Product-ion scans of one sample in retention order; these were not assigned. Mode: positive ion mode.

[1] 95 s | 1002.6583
104.110;1|459.249;1|478.325;1|496.338;6|510.359;1|518.323;3|754.988;1|910.539;1|991.674;21|999.466;1|1002.658;100

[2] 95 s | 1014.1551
104.109;2|459.249;32|460.251;3|518.322;100|519.323;20|534.306;1|599.446;1|1010.910;1|1014.155;82

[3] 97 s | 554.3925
104.108;3|184.074;13|478.329;8|496.341;100|554.394;13

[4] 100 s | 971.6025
104.108;2|459.248;11|496.350;3|497.342;3|518.323;100|519.326;1|522.352;1|534.292;3|544.351;2|545.342;2|971.611;97

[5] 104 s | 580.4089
104.108;2|184.074;11|504.345;7|522.356;100|580.409;15

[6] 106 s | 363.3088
57.074;5|59.064;12|89.059;5|89.066;2|133.086;15|151.098;12|195.124;71|201.155;10|202.148;16|242.986;20|251.064;5|280.177;19|302.024;7|303.154;11|303.219;77|328.253;37|346.016;15|363.307;100

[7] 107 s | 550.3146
59.064;13|119.086;25|133.066;10|135.079;6|184.075;20|186.076;6|229.000;6|235.148;8|237.166;27|279.123;13|297.124;4|309.142;6|413.196;15|435.158;15|438.199;8|491.238;19|491.260;4|533.293;100

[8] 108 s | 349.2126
84.088;2|133.060;1|221.129;4|235.151;2|236.150;8|254.901;3|266.114;1|296.920;3|331.964;1|332.007;1|332.029;1|332.263;1|349.212;100

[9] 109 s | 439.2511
135.080;1|207.103;1|263.131;1|305.176;1|319.195;100|320.200;2|337.207;1|379.217;15|439.248;13

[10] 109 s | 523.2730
86.098;4|104.108;21|105.111;6|125.000;6|184.074;100|185.076;27|340.294;5|505.349;58|523.266;7

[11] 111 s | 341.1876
88.111;3|102.126;3|152.062;5|165.067;3|228.096;2|229.045;6|233.032;2|281.185;6|341.186;100

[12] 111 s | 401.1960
85.028;1|88.116;1|267.165;1|281.178;1|281.186;1|282.278;2|319.182;1|326.299;1|341.094;9|341.184;12|343.342;1|359.192;3|384.223;2|401.198;100

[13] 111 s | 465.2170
119.088;7|131.087;4|167.062;4|195.038;4|197.074;6|220.125;31|223.147;10|225.063;4|235.149;100|237.163;23|259.011;9|281.107;8|299.121;7|313.141;10|319.192;6|331.147;51|345.211;7|465.216;29

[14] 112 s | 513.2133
184.074;3|185.076;2|186.079;2|250.985;2|393.177;1|457.152;100|495.358;2|513.215;37

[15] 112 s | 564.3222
100.113;11|119.087;4|133.065;5|205.099;2|220.125;8|223.151;5|235.148;34|237.167;8|279.123;2|313.138;6|331.146;24|397.195;2|413.196;7|465.218;15|546.321;3|547.272;18|547.807;2|564.325;100

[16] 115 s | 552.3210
88.113;32|100.116;1|119.084;1|223.152;2|235.153;2|237.162;4|387.198;2|415.198;2|492.148;2|492.172;5|492.226;3|493.245;5|496.258;2|511.208;1|533.352;2|535.317;6|550.565;1|552.325;100

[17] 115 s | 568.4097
104.108;3|184.074;13|492.346;8|510.358;100|568.411;14

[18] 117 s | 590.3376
59.063;2|88.113;1|100.113;3|102.128;2|119.085;1|165.033;1|183.043;3|229.002;11|379.107;3|433.156;1|435.171;52|455.259;2|473.260;6|491.236;11|531.265;4|532.285;1|532.339;9|590.334;100

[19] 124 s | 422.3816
59.067;2|88.115;2|89.063;2|100.112;2|127.110;2|133.090;6|149.020;3|177.111;2|195.124;25|239.149;9|239.162;2|240.156;5|255.224;4|255.243;3|362.236;6|377.319;7|405.325;3|422.382;100

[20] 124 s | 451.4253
83.085;1|100.114;7|147.118;1|148.122;2|244.995;3|246.007;1|280.120;2|295.200;2|322.031;3|331.239;2|335.296;8|352.322;24|378.095;4|415.320;1|433.164;1|433.326;2|434.158;100|451.425;18

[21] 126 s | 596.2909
88.113;26|184.070;1|454.185;2|477.121;3|497.278;4|511.150;2|524.370;1|536.197;10|536.302;4|537.307;4|552.187;1|560.467;1|561.476;2|579.156;1|579.482;1|596.290;100

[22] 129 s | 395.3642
89.060;18|90.064;3|107.070;2|133.085;20|134.088;8|151.097;5|177.113;6|178.120;2|195.122;98|196.126;64|313.166;4|335.172;1|335.193;2|354.195;4|377.228;1|377.250;2|377.320;1|378.329;100

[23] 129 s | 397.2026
59.061;2|107.085;2|111.043;3|117.070;3|119.085;52|133.071;4|135.081;4|199.135;2|263.123;10|279.217;4|295.198;10|296.196;16|315.171;4|335.289;5|337.192;3|352.326;3|380.329;3|397.202;100

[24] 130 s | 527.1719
184.074;9|185.075;5|186.078;6|187.080;1|223.055;1|224.051;1|322.026;1|327.199;1|328.198;1|454.118;2|454.141;1|457.154;4|471.108;5|471.135;1|509.184;1|509.367;2|510.190;22|527.172;100

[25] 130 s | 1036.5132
119.084;4|133.065;1|235.147;1|263.128;2|307.119;2|397.200;6|411.182;3|489.218;2|531.274;100|546.351;3|547.268;5|547.352;3|548.299;47|548.363;3|1036.507;45

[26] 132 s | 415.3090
295.195;100|313.206;2|355.218;13|355.250;6

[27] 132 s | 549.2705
119.086;27|120.089;10|133.065;6|134.068;2|236.151;1|263.129;7|264.132;5|307.119;2|308.122;2|377.091;3|397.203;4|398.206;9|411.183;2|412.185;5|489.216;3|490.284;2|531.274;3|532.279;100

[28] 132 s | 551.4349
119.085;7|120.089;5|121.095;2|184.074;3|235.143;2|236.157;2|237.170;2|263.127;2|265.132;2|266.137;2|295.195;100|309.127;1|313.200;2|400.216;2|439.146;1|533.285;2|534.286;45|551.432;78

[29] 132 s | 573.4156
146.981;1|317.188;4|453.184;17|457.149;1|471.189;1|487.297;1|513.194;2|513.236;2|514.285;1|532.169;1|543.345;2|546.354;2|547.363;1|554.342;1|555.317;1|555.347;1|555.450;1|573.413;100

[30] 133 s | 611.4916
184.073;8|295.195;95|313.209;3|355.215;3|506.358;4|524.372;45|551.437;100|553.264;2|569.444;2

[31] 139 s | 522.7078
88.113;6|104.110;13|124.998;18|184.073;100|339.290;8|504.323;14|504.355;58|506.355;23

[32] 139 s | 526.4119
86.098;5|104.108;25|105.111;10|125.000;6|184.074;100|185.076;46|186.078;33|342.310;3|343.312;6|449.296;3|506.359;3|508.368;76|524.703;5

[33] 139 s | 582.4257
104.108;2|184.073;11|506.360;8|524.371;100|582.424;13

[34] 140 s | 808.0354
104.107;2|487.279;22|546.354;100|562.317;1|808.030;24

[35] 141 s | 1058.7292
487.283;1|506.363;1|524.371;8|538.390;1|546.351;4|797.033;1|1047.735;33|1055.307;1|1058.718;100

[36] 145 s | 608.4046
104.106;4|125.002;1|184.074;52|309.276;1|325.210;2|326.210;2|467.266;2|492.308;1|492.330;2|524.372;4|524.392;1|525.378;11|532.379;6|548.334;3|548.362;2|550.389;100|573.453;2|591.348;2

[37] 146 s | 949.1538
104.109;4|487.274;7|524.371;2|546.356;51|547.344;3|547.370;2|548.366;2|562.314;3|729.407;2|785.434;4|803.451;1|805.026;1|808.029;100|808.547;4|885.488;1|892.365;1|946.144;1|949.156;66

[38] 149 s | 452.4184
89.061;15|133.086;25|151.097;2|177.112;7|195.123;3|239.150;100|435.370;47

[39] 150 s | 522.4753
88.113;40|104.110;5|124.996;3|184.074;28|322.032;3|323.033;3|379.101;5|434.183;3|435.158;6|449.138;4|459.216;10|500.802;7|504.342;10|504.369;3|505.245;15|505.427;6|506.357;3|522.473;100

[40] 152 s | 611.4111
104.109;2|184.074;5|219.173;2|355.065;3|356.072;1|465.212;1|506.358;5|507.179;1|507.208;2|524.375;64|526.299;3|551.226;1|553.247;1|567.253;4|576.465;1|594.465;1|609.386;1|611.417;100

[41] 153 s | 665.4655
83.089;1|100.114;16|184.074;6|317.144;3|337.031;1|446.158;3|447.171;6|526.177;2|544.180;1|581.237;7|582.250;8|605.312;2|637.308;23|638.322;13|654.338;7|655.332;5|659.293;6|665.457;100

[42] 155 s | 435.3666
88.114;22|89.117;19|119.084;13|165.037;17|183.035;19|184.071;8|229.003;26|239.150;37|339.308;7|352.204;23|353.236;8|375.241;53|379.171;16|399.314;12|399.332;30|399.346;8|417.342;89|435.365;100

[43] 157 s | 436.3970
89.083;1|100.116;3|133.090;3|149.024;11|195.121;21|271.980;2|309.224;1|311.131;3|376.242;3|391.287;8|391.344;6|400.333;3|401.302;17|418.337;2|419.235;3|419.264;10|419.314;8|436.402;100

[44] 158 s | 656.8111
337.026;3|339.031;1|393.086;2|395.090;1|469.118;2|525.181;9|526.181;4|527.187;8|581.241;30|582.247;8|583.249;36|637.306;88|638.309;4|639.312;100|640.314;4|648.294;3|654.333;12|656.809;31

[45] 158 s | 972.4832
525.181;3|581.244;19|637.306;100|638.312;1|654.334;33|972.483;27

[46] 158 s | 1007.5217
88.113;4|354.341;1|369.298;7|370.301;9|371.306;3|525.172;2|581.246;14|637.306;100|638.307;2|654.332;23|659.287;3|717.260;1|719.268;1|724.409;80|737.288;4|947.516;27|990.642;2|1007.526;35

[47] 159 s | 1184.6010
119.086;2|263.129;1|307.118;2|397.201;5|411.180;3|531.275;100|548.302;10|637.305;9|654.332;4|1184.600;54

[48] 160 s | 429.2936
295.197;7|308.231;2|309.210;100|327.218;3|368.249;2|369.157;2|369.231;17|369.275;4|383.326;3

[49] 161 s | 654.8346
337.023;5|393.087;4|469.118;3|525.181;15|526.183;2|581.244;53|582.248;10|637.306;100|638.311;32|654.834;2

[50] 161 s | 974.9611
525.180;2|581.244;15|582.248;1|637.306;100|638.309;9|639.314;6|640.317;3|654.331;19|655.337;2|656.341;2|657.353;1|659.287;75|966.442;3|966.474;1|974.959;82

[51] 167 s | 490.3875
55.062;1|83.092;3|88.109;4|100.113;53|391.275;11|407.247;4|447.285;18|473.285;16|490.389;100

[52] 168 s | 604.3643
74.098;21|88.115;4|104.106;1|119.089;2|184.075;1|225.119;2|263.121;6|341.310;3|397.207;6|411.174;2|487.274;9|531.257;2|531.286;15|544.256;3|546.348;10|604.357;100

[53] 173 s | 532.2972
117.070;2|119.086;100|120.089;35|133.065;18|134.068;6|135.081;3|235.148;4|236.152;4|243.100;3|244.105;3|263.128;13|264.132;8|307.120;7|308.123;4|397.200;8|398.204;19|411.184;6|412.182;16

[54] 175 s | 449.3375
59.063;66|88.110;3|257.004;7|449.338;100

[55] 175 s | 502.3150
88.113;25|119.085;3|370.363;10|485.346;11|502.312;100

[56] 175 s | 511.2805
142.940;100|149.026;24|184.064;26|185.078;13|451.295;31|455.138;31|493.425;22|494.416;43

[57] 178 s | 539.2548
104.107;2|107.050;4|131.085;4|144.059;2|159.080;24|175.016;7|184.072;9|185.075;3|231.077;5|253.125;3|312.924;2|356.908;2|357.068;2|373.102;2|481.215;2|483.197;9|521.382;6|539.258;100

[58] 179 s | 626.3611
88.113;17|167.069;1|431.388;1|432.399;1|433.371;9|481.211;3|506.229;1|522.203;2|522.225;2|541.148;1|553.238;1|564.234;1|566.109;1|566.169;1|566.196;3|573.487;1|609.393;3|626.361;100

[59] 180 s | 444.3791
59.063;39|88.112;2|100.114;1|299.160;1|309.223;1|310.220;6|311.300;7|315.178;1|315.192;1|323.228;13|324.228;33|381.376;4|384.253;11|384.290;5|427.256;1|427.304;3|427.387;3|444.379;100

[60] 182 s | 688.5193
89.063;1|133.087;2|177.092;3|177.112;3|184.075;2|221.132;2|397.223;1|415.238;1|503.307;15|553.261;3|554.262;2|629.474;2|671.334;4|671.364;1|671.492;2|682.790;1|686.311;1|688.519;100

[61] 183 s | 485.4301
59.063;5|83.088;6|100.113;46|137.101;3|307.249;8|323.221;9|324.234;20|365.221;4|365.249;12|365.280;4|367.281;5|368.358;2|425.221;11|425.247;9|425.285;4|425.321;4|425.355;12|485.431;100

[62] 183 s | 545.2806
98.984;2|133.062;4|165.034;5|183.040;15|184.069;4|229.006;30|305.036;3|310.212;3|323.222;3|379.104;14|381.274;8|389.246;3|397.204;4|417.152;6|425.242;3|435.170;100|485.207;11|545.287;55

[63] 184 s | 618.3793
88.077;2|88.113;43|119.089;7|161.128;1|338.236;3|454.173;3|531.269;15|562.288;4|573.312;8|600.309;6|618.381;100

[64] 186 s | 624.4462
113.094;1|165.090;42|184.070;2|193.157;1|280.061;1|399.316;3|429.379;2|431.387;93|565.312;3|565.333;4|607.262;4|607.356;2|607.411;9|607.430;13|624.441;100

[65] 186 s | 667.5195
309.210;22|323.226;32|341.237;1|383.248;4|607.498;32|625.502;1|665.390;1|667.518;100

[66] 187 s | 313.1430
65.043;4|91.055;61|121.029;5|149.022;100|181.087;1|205.086;33|239.071;5|241.931;2|253.021;2|253.117;7|296.209;7|313.142;57

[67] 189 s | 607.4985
263.092;1|322.208;1|323.227;100|341.237;4|547.255;2|607.498;89

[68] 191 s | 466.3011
162.979;2|179.021;3|253.252;4|337.010;4|384.255;1|405.230;16|406.233;59|406.316;5|413.260;11|431.261;100|449.279;21|449.297;4|466.301;89

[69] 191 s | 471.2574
102.131;1|127.017;1|323.228;4|327.290;6|327.313;1|328.294;34|351.238;1|411.280;4|411.309;1|413.263;4|436.289;33|454.228;1|454.298;7|454.322;1|454.340;1|456.313;1|471.256;100

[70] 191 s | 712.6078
367.283;98|368.287;100|652.548;3

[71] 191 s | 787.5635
184.074;1|309.210;17|383.247;8|401.259;7|443.267;68|503.189;2|503.204;1|635.485;3|635.500;2|653.500;6|667.485;2|667.514;3|667.534;1|727.448;3|727.482;2|727.539;29|770.511;1|787.564;100

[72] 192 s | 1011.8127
309.212;5|383.247;2|401.256;2|607.502;1|635.483;3|653.503;2|667.518;92|727.445;1|727.537;12|727.580;1|951.720;1|951.780;2|1011.812;100

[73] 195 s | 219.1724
54.988;6|71.954;2|98.976;100|99.011;1|119.087;1|121.101;1|133.102;2|145.104;1|158.996;11|159.033;43|159.073;1|161.132;1|203.143;10|219.175;45

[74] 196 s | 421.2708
88.113;12|113.000;14|169.026;50|198.961;3|240.988;3|256.964;4|257.003;20|298.005;3|300.994;6|321.146;4|326.042;3|338.194;3|338.966;8|361.019;4|361.062;3|403.366;2|404.353;4|421.272;100

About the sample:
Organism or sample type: Rattus norvegicus
Sample: sex: Male; time: 4 week of age; method: RP LC-QTOF; treatment: untrained control; strain: low capacity runner (LCR); material: plasma
Dataset: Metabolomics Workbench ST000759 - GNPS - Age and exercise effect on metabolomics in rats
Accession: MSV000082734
